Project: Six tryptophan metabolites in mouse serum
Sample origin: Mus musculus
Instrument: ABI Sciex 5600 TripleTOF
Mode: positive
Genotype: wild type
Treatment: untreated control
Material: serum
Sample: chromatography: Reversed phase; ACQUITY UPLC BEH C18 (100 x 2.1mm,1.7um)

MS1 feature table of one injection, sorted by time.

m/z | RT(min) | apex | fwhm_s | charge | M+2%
537.3108 | 14.45 | 8.6e3 | 12 | - | -
522.7994 | 14.45 | 5.1e3 | 17 | - | -
636.3895 | 14.45 | 4.0e3 | 14 | - | -
538.3065 | 14.45 | 2.5e3 | 21 | - | -
596.3728 | 14.49 | 1.3e4 | 7 | - | -
586.3113 | 14.49 | 8.6e3 | 17 | - | -
704.5036 | 14.49 | 2.4e3 | 12 | - | -
396.2607 | 14.49 | 2.2e3 | 21 | - | -
395.2207 | 14.53 | 2.7e4 | 10 | - | -
397.2171 | 14.53 | 9.7e3 | 17 | - | -
257.2478 | 14.53 | 8.3e3 | 10 | - | -
239.2375 | 14.53 | 4.1e3 | 10 | - | -
354.1969 | 14.53 | 3.4e3 | 31 | - | -
393.2198 | 14.53 | 2.2e3 | 10 | - | -
569.3902 | 14.53 | 2.2e3 | 31 | 1 | -
441.2074 | 14.53 | 2.1e3 | 14 | - | -
356.1919 | 14.53 | 1.9e3 | 24 | - | -
357.1883 | 14.53 | 1.9e3 | 17 | - | -
650.4024 | 14.53 | 1.8e3 | 10 | - | -
546.3547 | 14.57 | 3.9e4 | 7 | 1 | -
568.3387 | 14.57 | 1.4e4 | 10 | - | -
580.3618 | 14.57 | 6.3e3 | 14 | - | -
612.3255 | 14.61 | 5.1e3 | 21 | - | -
502.2923 | 14.61 | 4.6e3 | 14 | - | -
544.3388 | 14.65 | 2.3e5 | 12 | 1 | -
480.3093 | 14.65 | 8.3e4 | 10 | 1 | -
625.4567 | 14.65 | 2.1e4 | 7 | 1 | -
541.3301 | 14.65 | 1.8e4 | 7 | - | -
540.3679 | 14.65 | 1.8e4 | 14 | - | -
520.7022 | 14.65 | 1.7e4 | 12 | - | -
280.6548 | 14.65 | 1.4e4 | 12 | 2 | -
549.3151 | 14.65 | 8.9e3 | 7 | - | -
290.6406 | 14.65 | 7.7e3 | 10 | 2 | -
288.1405 | 14.65 | 2.4e3 | 10 | - | -
635.2905 | 14.65 | 2.0e3 | 12 | - | -
562.3143 | 14.65 | 2.0e3 | 7 | - | -
522.3559 | 14.69 | 3.7e6 | 12 | 1 | 5
550.3165 | 14.69 | 4.1e4 | 12 | 2 | -
811.4927 | 14.69 | 2.0e4 | 7 | 1 | -
289.6423 | 14.69 | 1.8e4 | 12 | 2 | -
